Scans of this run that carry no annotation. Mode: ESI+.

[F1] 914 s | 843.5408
503.2441=31 | 504.2473=8 | 521.2551=4 | 564.2605=6 | 565.2451=100 | 566.2483=27 | 843.5427=6

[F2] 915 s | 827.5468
61.0275=5 | 503.2438=16 | 504.2480=4 | 521.2550=12 | 522.2579=3 | 549.2501=100 | 550.2533=29

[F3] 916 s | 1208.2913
134.1325=1 | 134.1441=2 | 302.0608=1 | 1193.2720=1 | 1208.2920=100

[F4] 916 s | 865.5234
587.2269=100 | 588.2297=29 | 865.5208=35

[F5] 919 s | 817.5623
59.9176=2 | 90.9510=3 | 91.0575=1 | 167.0548=1 | 239.0940=2 | 285.0088=1 | 299.0619=3 | 300.0623=1 | 301.0592=1 | 355.0697=6 | 356.0694=3 | 357.0667=4 | 359.0286=1 | 538.2575=16 | 539.2651=45 | 540.2690=11 | 817.5617=100

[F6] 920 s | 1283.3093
1267.2788=1 | 1268.2848=1 | 1283.3088=100

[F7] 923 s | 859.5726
91.9493=2 | 92.0606=1 | 477.2676=1 | 521.2569=2 | 549.2495=18 | 550.2538=5 | 553.2809=15 | 554.2865=3 | 580.2687=10 | 581.2762=43 | 582.2789=14 | 584.2514=2 | 723.8353=1 | 772.6731=1 | 799.5577=2 | 827.5461=40 | 828.5494=22 | 859.5726=100

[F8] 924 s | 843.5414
503.2443=33 | 504.2470=9 | 521.2542=4 | 565.2449=100 | 566.2482=29 | 843.5394=5

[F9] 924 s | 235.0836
56.9433=12 | 57.9358=30 | 70.9588=13 | 72.9380=16 | 72.9592=12 | 73.0294=12 | 74.9384=50 | 84.9590=20 | 92.9487=20 | 102.9693=100 | 104.9648=26 | 104.9849=28 | 114.9691=17 | 116.9847=28 | 117.9561=14 | 132.9794=66 | 145.0156=11 | 150.9899=20

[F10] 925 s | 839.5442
517.2577=46 | 518.2609=12 | 559.2362=3 | 560.2377=7 | 561.2475=100 | 562.2504=29 | 795.5536=6 | 796.5594=4 | 839.5453=55

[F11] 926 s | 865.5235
587.2268=100 | 588.2301=29 | 865.5224=31

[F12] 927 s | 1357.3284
150.8149=5 | 150.9122=1 | 150.9259=2 | 1341.3016=1 | 1342.2960=1 | 1357.3287=100

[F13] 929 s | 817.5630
59.9181=2 | 90.9457=1 | 90.9517=3 | 538.2571=16 | 539.2653=44 | 540.2675=10 | 817.5621=100

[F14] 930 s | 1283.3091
1267.2865=1 | 1268.2899=1 | 1283.3093=100

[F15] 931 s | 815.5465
73.0478=1 | 91.0580=2 | 167.0549=2 | 225.0437=1 | 239.0945=5 | 240.0964=1 | 285.0092=2 | 299.0616=8 | 300.0639=1 | 344.9758=1 | 355.0695=16 | 356.0700=5 | 359.0277=3 | 360.0303=1 | 415.0380=1 | 537.2497=24 | 538.2534=6 | 815.5461=100

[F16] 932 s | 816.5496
59.9181=5 | 239.0959=2 | 299.0624=3 | 355.0712=4 | 356.0709=4 | 537.2509=10 | 538.1744=2 | 538.2574=52 | 539.2654=100 | 816.5502=33

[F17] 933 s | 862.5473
64.9159=6 | 567.2449=2 | 583.2410=12 | 584.2505=100 | 585.2535=26 | 816.5545=5 | 817.5568=3 | 862.5475=30

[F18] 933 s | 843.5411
503.2441=31 | 504.2473=8 | 521.2548=4 | 564.2629=2 | 565.2446=100 | 566.2479=30 | 843.5444=8

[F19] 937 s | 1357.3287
150.8149=5 | 150.9122=1 | 150.9259=2 | 1341.2965=1 | 1342.2946=1 | 1343.2980=1 | 1357.3285=100

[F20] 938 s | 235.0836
56.9433=10 | 57.9358=26 | 70.9588=11 | 72.9380=16 | 72.9591=11 | 73.0293=11 | 74.9384=47 | 84.9590=17 | 92.9487=19 | 102.9693=100 | 104.9648=27 | 104.9849=27 | 114.9690=17 | 116.9847=27 | 117.9561=12 | 132.9794=58 | 145.0158=12 | 150.9899=25

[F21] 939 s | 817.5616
59.9178=1 | 60.0293=1 | 90.9517=3 | 239.0962=1 | 355.0721=2 | 356.0695=1 | 357.0700=1 | 420.8887=1 | 537.2514=2 | 538.2563=18 | 538.3349=1 | 539.2649=34 | 540.2690=10 | 583.7310=1 | 604.9330=1 | 676.9572=1 | 817.5605=100

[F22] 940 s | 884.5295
443.2179=4 | 487.2092=5 | 514.2347=4 | 516.2505=3 | 526.2179=3 | 544.2330=47 | 545.2357=12 | 558.2253=8 | 559.2311=24 | 560.2397=53 | 561.2425=13 | 588.2202=6 | 605.2695=3 | 606.1324=2 | 606.2324=100 | 607.2361=27 | 884.5232=55

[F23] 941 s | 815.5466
73.0477=1 | 91.0581=1 | 167.0559=1 | 203.8810=1 | 221.0851=1 | 239.0954=2 | 285.0085=1 | 299.0617=4 | 300.0633=1 | 355.0705=7 | 356.0718=1 | 359.0298=1 | 535.2611=1 | 536.2648=1 | 537.2498=22 | 538.2540=6 | 723.8890=1 | 815.5462=100

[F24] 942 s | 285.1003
60.9390=16 | 77.9416=19 | 91.9409=17 | 92.9487=12 | 93.9363=80 | 94.9441=54 | 104.9647=17 | 111.9466=15 | 116.9660=10 | 116.9847=15 | 118.9801=100 | 134.9748=60 | 135.9837=10 | 136.9905=31 | 140.9489=15 | 152.9852=34 | 161.0267=21 | 177.0216=11

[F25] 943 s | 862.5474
64.9161=6 | 567.2452=3 | 583.2408=12 | 584.2504=100 | 585.2532=29 | 816.5554=4 | 817.5552=2 | 862.5473=28

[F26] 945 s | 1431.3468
158.9135=1 | 158.9283=2 | 159.0245=1 | 159.0394=5 | 159.1355=1 | 159.1504=2 | 1415.3160=1 | 1416.3146=2 | 1417.3076=1 | 1431.3462=100

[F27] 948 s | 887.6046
91.9492=2 | 477.2676=1 | 549.2502=12 | 550.2534=3 | 581.3113=9 | 582.3174=3 | 591.2632=5 | 592.2639=2 | 607.2396=1 | 608.3070=5 | 609.3088=25 | 610.3160=7 | 723.8762=1 | 799.5562=3 | 800.5630=2 | 827.5459=26 | 828.5488=13 | 887.6021=100

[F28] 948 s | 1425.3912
221.0841=6 | 239.0947=44 | 295.1030=25 | 299.0615=41 | 300.0623=8 | 355.0697=86 | 356.0705=22 | 369.1220=18 | 373.0806=10 | 415.1261=6 | 429.0887=100 | 430.0893=32 | 431.0868=7 | 503.1072=56 | 504.1083=22 | 577.1262=8 | 1357.3292=13 | 1425.3918=73

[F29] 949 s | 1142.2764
126.9201=5 | 126.9651=4 | 126.9757=11 | 127.0206=4 | 127.0312=11 | 127.0868=2 | 299.0606=2 | 355.0695=7 | 356.0699=3 | 357.0670=2 | 359.0268=2 | 371.1008=5 | 372.1016=2 | 429.0891=2 | 1134.7632=3 | 1135.2631=7 | 1135.7617=6 | 1142.2762=100

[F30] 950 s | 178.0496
57.9358=100 | 59.0501=19 | 59.9312=32 | 65.0395=9 | 74.9384=24 | 75.9461=18 | 76.9338=23 | 88.0222=23 | 91.0549=40 | 92.9488=13 | 93.9562=8 | 94.9441=12 | 104.9645=10 | 114.9692=7 | 116.9846=7 | 117.9927=14 | 135.0137=9 | 136.0215=23

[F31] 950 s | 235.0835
57.9358=30 | 70.9588=12 | 72.9380=14 | 72.9591=12 | 73.0293=12 | 74.9384=52 | 84.9589=16 | 90.9484=10 | 92.9487=20 | 102.9693=100 | 104.9647=25 | 104.9849=30 | 114.9691=16 | 116.9848=26 | 117.9561=11 | 132.9794=58 | 145.0157=13 | 150.9899=24

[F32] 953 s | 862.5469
64.9160=6 | 583.2395=11 | 584.2502=100 | 585.2528=28 | 816.5516=3 | 817.5565=2 | 862.5482=30

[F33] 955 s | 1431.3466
158.9135=1 | 158.9283=2 | 159.0246=2 | 159.0395=5 | 159.1356=1 | 159.1505=2 | 1415.3218=1 | 1416.3131=1 | 1417.3230=1 | 1431.3463=100

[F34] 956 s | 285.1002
60.9391=15 | 77.9416=19 | 91.9409=15 | 93.9363=77 | 94.9441=53 | 104.9647=18 | 111.9466=15 | 112.9544=10 | 116.9660=10 | 116.9847=14 | 118.9802=100 | 134.9748=57 | 135.9834=12 | 136.9904=31 | 140.9489=17 | 152.9853=34 | 161.0267=21 | 177.0217=11

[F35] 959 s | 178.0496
57.9358=100 | 59.0502=17 | 59.9313=34 | 65.0395=8 | 74.9384=30 | 75.9462=21 | 76.9338=28 | 88.0223=18 | 91.0549=44 | 92.9488=10 | 94.9442=12 | 102.9692=8 | 104.9646=10 | 114.9691=8 | 116.9846=8 | 117.9927=13 | 135.0134=11 | 136.0214=23

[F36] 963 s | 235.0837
56.9433=10 | 57.9359=30 | 70.9588=14 | 72.9380=17 | 72.9591=14 | 73.0293=13 | 74.9384=49 | 84.9590=16 | 92.9487=20 | 102.9693=100 | 104.9647=26 | 104.9849=30 | 114.9691=18 | 116.9847=27 | 117.9561=12 | 132.9794=65 | 134.9747=12 | 150.9898=24

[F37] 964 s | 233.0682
57.9358=24 | 58.9437=5 | 70.9587=6 | 72.9381=7 | 72.9591=14 | 73.0293=25 | 74.9383=15 | 75.9461=9 | 84.9590=14 | 92.9487=6 | 102.9693=100 | 104.9849=27 | 114.9692=5 | 116.9846=11 | 117.9562=15 | 132.9794=39 | 145.0158=12 | 150.9899=17

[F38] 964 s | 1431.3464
158.9136=1 | 158.9283=2 | 159.0246=2 | 159.0394=5 | 159.1357=1 | 159.1505=2 | 1415.3273=1 | 1416.3145=1 | 1431.3462=100

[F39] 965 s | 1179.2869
131.0318=5 | 131.0763=3 | 131.0874=13 | 131.1318=3 | 131.1429=12 | 299.0603=3 | 355.0694=8 | 356.0699=4 | 357.0669=2 | 359.0277=2 | 371.1008=6 | 372.1013=3 | 373.1007=2 | 429.0883=3 | 1171.7738=4 | 1172.2756=7 | 1172.7711=7 | 1179.2878=100

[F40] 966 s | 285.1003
60.9391=18 | 77.9416=19 | 91.9409=17 | 92.9487=10 | 93.9363=79 | 94.9441=54 | 104.9647=18 | 111.9466=15 | 112.9543=12 | 116.9847=16 | 118.9802=100 | 134.9748=61 | 135.9836=11 | 136.9905=28 | 140.9489=17 | 152.9852=31 | 161.0267=20 | 177.0217=12

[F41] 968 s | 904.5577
566.2429=2 | 594.2350=23 | 595.2389=5 | 598.2662=43 | 599.2687=12 | 609.2586=5 | 625.2540=5 | 626.2610=100 | 627.2643=27 | 858.5594=3 | 872.5369=3 | 904.5571=30

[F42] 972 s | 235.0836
56.9433=12 | 57.9358=32 | 70.9587=13 | 72.9380=16 | 73.0293=13 | 74.9384=50 | 84.9590=19 | 92.9487=20 | 102.9693=100 | 104.9647=26 | 104.9849=29 | 114.9692=17 | 116.9847=24 | 117.9561=12 | 132.9794=62 | 134.9748=12 | 145.0156=13 | 150.9899=26

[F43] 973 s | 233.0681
57.9358=26 | 70.9588=6 | 72.9380=9 | 72.9592=13 | 73.0293=26 | 74.9384=17 | 75.9461=9 | 84.9590=17 | 92.9488=6 | 102.9693=100 | 104.9849=25 | 116.9848=13 | 117.9561=15 | 120.9798=6 | 132.9794=35 | 145.0155=12 | 150.9899=19 | 175.0263=6

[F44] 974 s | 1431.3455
158.9135=1 | 158.9283=2 | 159.0245=1 | 159.0395=5 | 159.1354=1 | 159.1504=2 | 1415.3403=1 | 1416.3196=1 | 1417.3000=1 | 1431.3461=100

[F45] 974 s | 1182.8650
537.2488=11 | 625.2653=32 | 626.2698=11 | 799.5532=6 | 885.5513=98 | 886.5551=100 | 887.5555=18 | 903.5635=64 | 904.5660=59 | 905.5671=8 | 1174.2755=26 | 1174.7689=40 | 1175.2670=25 | 1175.7649=21 | 1176.2593=7 | 1181.2765=55

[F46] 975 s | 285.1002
60.9390=17 | 77.9416=18 | 91.9409=15 | 92.9487=11 | 93.9363=80 | 94.9441=54 | 104.9647=18 | 111.9466=16 | 116.9660=11 | 116.9847=16 | 118.9802=100 | 134.9748=63 | 135.9833=12 | 136.9905=31 | 140.9489=17 | 152.9852=35 | 161.0267=21 | 177.0215=11

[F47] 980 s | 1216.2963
135.1440=5 | 299.0600=3 | 355.0693=9 | 356.0695=4 | 357.0667=2 | 359.0268=2 | 371.1010=8 | 372.1020=4 | 373.0997=3 | 429.0880=4 | 430.0883=2 | 445.1190=3 | 1181.7889=2 | 1182.2832=2 | 1208.7925=4 | 1209.2826=8 | 1209.7751=7 | 1216.3055=100

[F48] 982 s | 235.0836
56.9432=11 | 57.9358=31 | 70.9588=13 | 72.9379=15 | 72.9591=15 | 73.0292=13 | 74.9384=49 | 84.9590=17 | 92.9487=19 | 102.9693=100 | 104.9647=30 | 104.9849=29 | 114.9690=18 | 116.9847=25 | 117.9561=14 | 132.9794=62 | 145.0156=12 | 150.9899=25

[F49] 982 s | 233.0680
57.9358=27 | 70.9588=7 | 72.9380=8 | 72.9591=15 | 73.0292=24 | 74.9383=16 | 75.9462=11 | 84.9590=16 | 92.9487=7 | 102.9693=100 | 104.9849=26 | 116.9846=12 | 117.9560=15 | 120.9796=6 | 132.9793=38 | 145.0157=12 | 150.9897=16 | 175.0257=6

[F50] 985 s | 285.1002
60.9390=17 | 77.9416=20 | 91.9409=14 | 93.9363=76 | 94.9441=53 | 95.9518=11 | 104.9647=19 | 111.9465=16 | 112.9543=11 | 116.9847=15 | 118.9801=100 | 134.9747=60 | 135.9834=12 | 136.9904=33 | 140.9489=16 | 152.9852=33 | 161.0266=23 | 177.0215=12

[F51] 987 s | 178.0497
57.9358=100 | 59.0502=19 | 59.9313=33 | 74.9383=28 | 75.9461=16 | 76.9338=22 | 88.0223=20 | 91.0549=42 | 92.9489=10 | 94.9442=9 | 102.9694=8 | 104.9647=10 | 114.9692=10 | 116.9850=10 | 117.9928=14 | 118.9801=9 | 135.0137=12 | 136.0214=20

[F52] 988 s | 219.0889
55.9464=8 | 57.9358=22 | 74.9383=5 | 75.9462=4 | 88.9531=4 | 90.9483=3 | 98.9743=4 | 99.9356=4 | 114.9692=26 | 116.9848=100 | 117.9460=14 | 132.9794=19 | 134.9950=23 | 135.9562=13 | 157.0156=7 | 159.0313=24 | 175.0261=4 | 177.0417=3

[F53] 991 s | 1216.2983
135.1440=5 | 299.0606=3 | 355.0694=8 | 356.0696=3 | 357.0676=2 | 359.0278=2 | 371.1010=7 | 372.1017=3 | 373.1003=2 | 429.0883=4 | 430.0886=2 | 431.0871=1 | 445.1186=3 | 446.1182=1 | 1208.7865=5 | 1209.2817=9 | 1209.7726=6 | 1216.3058=100

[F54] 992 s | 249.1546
68.9831=9 | 86.9934=30 | 87.9941=3 | 105.0038=100 | 106.0044=13 | 123.0140=36 | 124.0148=4 | 147.0501=29 | 148.0513=4 | 165.0606=14 | 166.0621=3 | 189.0969=5 | 207.1075=2

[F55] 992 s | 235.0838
56.9433=11 | 57.9358=29 | 70.9587=13 | 72.9380=15 | 72.9592=13 | 74.9384=49 | 84.9590=19 | 92.9487=19 | 102.9693=100 | 104.9647=26 | 104.9849=31 | 114.9691=16 | 116.9847=25 | 117.9561=12 | 132.9794=67 | 134.9748=11 | 145.0157=12 | 150.9899=19

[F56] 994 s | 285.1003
60.9390=16 | 77.9416=18 | 91.9409=17 | 93.9363=77 | 94.9441=54 | 104.9647=18 | 111.9466=17 | 112.9544=11 | 116.9660=11 | 116.9847=16 | 118.9802=100 | 134.9748=60 | 135.9834=12 | 136.9905=29 | 140.9488=15 | 152.9852=32 | 161.0267=20 | 177.0216=11

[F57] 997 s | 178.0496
57.9358=100 | 59.0501=22 | 59.9312=30 | 65.0396=7 | 74.9384=28 | 75.9462=18 | 76.9338=20 | 77.9415=7 | 88.0223=18 | 91.0549=43 | 92.9487=10 | 94.9440=9 | 104.9647=10 | 116.9848=9 | 117.9926=14 | 118.9802=8 | 135.0136=8 | 136.0215=22

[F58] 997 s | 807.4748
198.9741=46 | 199.9774=1 | 216.9842=2 | 341.2062=2 | 437.2026=3 | 477.1991=2 | 511.2412=3 | 529.2515=1 | 631.4914=5 | 632.4960=2 | 807.4745=100

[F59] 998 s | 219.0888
55.9464=9 | 57.9358=23 | 71.9412=3 | 74.9384=5 | 75.9462=3 | 88.9532=5 | 99.9356=4 | 114.9691=28 | 116.9848=100 | 117.9459=14 | 132.9794=19 | 134.9950=24 | 135.9562=11 | 150.9898=3 | 157.0157=8 | 159.0313=26 | 175.0264=4 | 177.0424=3

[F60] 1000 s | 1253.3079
299.0598=3 | 355.0692=10 | 356.0703=4 | 357.0675=3 | 359.0285=3 | 371.1006=12 | 372.1013=5 | 373.1012=3 | 429.0878=6 | 430.0890=3 | 431.0849=2 | 445.1201=4 | 446.1208=2 | 1219.2955=2 | 1245.8025=5 | 1246.2915=9 | 1246.7842=8 | 1253.3197=100

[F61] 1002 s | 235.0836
56.9432=13 | 57.9358=28 | 70.9587=13 | 72.9380=18 | 72.9591=13 | 73.0293=11 | 74.9384=48 | 84.9590=15 | 92.9487=21 | 102.9693=100 | 104.9648=28 | 104.9849=28 | 114.9691=20 | 116.9847=28 | 117.9561=13 | 132.9794=62 | 145.0157=12 | 150.9898=26

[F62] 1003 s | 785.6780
195.0027=100 | 196.0063=2 | 445.3439=27 | 446.3481=6 | 505.4021=2 | 573.4877=9 | 574.4904=3 | 595.4694=14 | 596.4729=7 | 613.4798=12 | 614.4828=5 | 767.4824=9 | 768.4850=4 | 785.6776=46

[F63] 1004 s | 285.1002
60.9391=16 | 77.9416=18 | 91.9409=16 | 92.9487=11 | 93.9363=79 | 94.9441=54 | 104.9648=18 | 111.9466=18 | 112.9544=12 | 116.9848=13 | 118.9802=100 | 134.9748=60 | 135.9837=11 | 136.9906=31 | 140.9489=15 | 152.9853=36 | 161.0267=22 | 177.0217=12

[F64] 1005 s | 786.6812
195.0028=100 | 196.0065=4 | 445.3439=23 | 446.3481=11 | 447.3553=3 | 573.4904=3 | 574.4915=4 | 575.5026=5 | 595.4691=5 | 596.4728=7 | 597.4829=6 | 613.4794=6 | 614.4849=5 | 615.4954=16 | 767.4818=4 | 768.4886=5 | 769.4973=8 | 786.6801=37

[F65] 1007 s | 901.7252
69.0536=1 | 599.5045=2 | 621.4849=10 | 622.4901=3 | 833.4880=2 | 834.4957=1 | 901.7246=100

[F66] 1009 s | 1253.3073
299.0600=3 | 355.0692=10 | 356.0702=4 | 357.0682=3 | 359.0280=3 | 371.1005=10 | 372.1013=5 | 373.1006=3 | 429.0874=4 | 430.0890=3 | 431.0865=2 | 445.1199=4 | 1238.7772=2 | 1245.8015=4 | 1246.2935=9 | 1246.7838=8 | 1247.2543=2 | 1253.3191=100

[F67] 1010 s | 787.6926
195.0027=100 | 196.0067=4 | 363.3233=5 | 445.3446=7 | 446.3473=15 | 447.3583=20 | 448.3643=4 | 575.5024=8 | 576.5059=2 | 597.4849=7 | 598.4874=3 | 615.4942=20 | 616.4991=9 | 769.4967=13 | 769.6673=6 | 770.5038=5 | 770.6859=3 | 787.6895=76

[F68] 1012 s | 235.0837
56.9432=12 | 57.9358=27 | 70.9587=16 | 72.9380=20 | 72.9590=13 | 74.9384=49 | 84.9590=17 | 90.9483=11 | 92.9487=20 | 102.9693=100 | 104.9647=27 | 104.9848=27 | 114.9692=18 | 116.9847=23 | 117.9562=13 | 132.9794=56 | 134.9747=11 | 150.9899=24

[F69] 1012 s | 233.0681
57.9358=30 | 58.9436=7 | 67.0553=6 | 72.9379=7 | 72.9591=14 | 73.0292=24 | 74.9383=17 | 75.9462=10 | 84.9589=17 | 92.9486=8 | 102.9693=100 | 104.9849=27 | 116.9847=14 | 117.9562=14 | 132.9793=45 | 145.0155=12 | 150.9900=16 | 175.0260=7

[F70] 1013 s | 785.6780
195.0028=100 | 196.0065=3 | 377.3042=2 | 445.3440=51 | 446.3475=10 | 455.2190=2 | 463.3568=2 | 505.3987=4 | 573.4864=8 | 574.4915=4 | 595.4704=14 | 596.4733=6 | 613.4794=13 | 614.4892=5 | 767.4852=8 | 768.4894=6 | 785.6780=85

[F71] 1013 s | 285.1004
60.9391=16 | 77.9416=20 | 91.9409=15 | 92.9487=11 | 93.9363=79 | 94.9441=54 | 104.9647=18 | 106.9803=11 | 111.9466=16 | 112.9544=11 | 116.9660=11 | 116.9847=15 | 118.9802=100 | 134.9748=61 | 136.9905=27 | 140.9488=15 | 152.9852=32 | 161.0267=19

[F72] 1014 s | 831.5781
463.3553=1 | 552.2734=12 | 553.2813=29 | 554.2855=7 | 692.3998=1 | 813.7109=2 | 814.7184=2 | 831.5783=100

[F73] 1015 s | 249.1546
68.9830=12 | 86.9934=34 | 87.9940=4 | 105.0038=100 | 106.0044=12 | 123.0140=32 | 124.0148=5 | 147.0501=24 | 148.0512=4 | 165.0607=11 | 189.0971=3

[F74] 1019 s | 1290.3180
299.0600=4 | 355.0692=12 | 356.0700=5 | 357.0679=3 | 359.0270=3 | 371.1006=15 | 372.1013=6 | 373.1017=4 | 429.0880=6 | 430.0887=3 | 445.1195=5 | 446.1205=3 | 1255.8049=4 | 1256.2992=3 | 1282.8125=5 | 1283.3027=10 | 1283.7958=9 | 1290.3303=100

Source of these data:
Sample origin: Desmonostoc muscorum
MS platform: Q Exactive Focus
Preparation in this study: SPE fractionation with n-hexane, ethyl acetate and methanol; analysed on a Q Exactive Focus.
Method: Q Exactive Focus
Material: cyanobacterial biomass extract
Strain: LEGE 12446
Data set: Desmonostoc muscorum LEGE 12446
Keywords: Cyanobacteria, Natural Products
